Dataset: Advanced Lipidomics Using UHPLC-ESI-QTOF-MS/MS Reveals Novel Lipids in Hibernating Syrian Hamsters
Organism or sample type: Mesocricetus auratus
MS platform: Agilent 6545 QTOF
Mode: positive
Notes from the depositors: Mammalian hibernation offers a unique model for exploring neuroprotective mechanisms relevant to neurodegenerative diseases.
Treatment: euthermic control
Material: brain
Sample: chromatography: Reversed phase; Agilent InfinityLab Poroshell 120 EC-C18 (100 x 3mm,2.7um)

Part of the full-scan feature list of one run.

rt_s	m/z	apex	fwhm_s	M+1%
562	770.506	6.2e2	8	-
562	972.519	6.0e2	5	-
562	567.548	5.7e2	9	-
562	1669.192	5.5e2	5	-
563	566.319	2.6e3	17	28
563	602.490	1.8e3	9	42
563	929.530	1.6e3	21	68
563	626.340	1.3e3	19	-
563	886.631	6.6e2	10	-
564	1616.156	2.7e3	10	91
564	1346.093	2.2e3	10	86
564	1199.355	1.3e3	6	128
564	869.551	1.3e3	23	-
564	904.554	8.6e2	15	-
564	878.542	6.2e2	13	-
564	1149.849	5.8e2	5	83
564	802.556	5.7e2	7	-
564	1538.134	5.5e2	6	-
565	946.572	2.1e3	18	-
565	917.545	9.5e2	16	-
565	906.536	8.4e2	34	-
565	742.538	8.0e2	18	-
565	399.770	6.5e2	6	-
565	1293.831	5.5e2	5	-
566	876.541	4.2e3	15	100
566	1236.838	9.4e2	9	-
566	1215.841	7.7e2	8	-
566	1191.336	7.5e2	7	100
566	1201.322	6.0e2	11	-
567	877.663	3.5e3	14	-
567	880.551	1.8e3	17	-
567	886.548	1.1e3	21	-
567	1188.335	8.5e2	11	127
567	1211.347	6.4e2	6	-
567	948.576	6.0e2	13	-
567	1237.342	5.9e2	7	-
567	1624.143	5.4e2	6	-
568	1542.644	4.1e3	8	62
568	803.562	2.4e3	16	95
568	1572.116	1.3e3	12	76
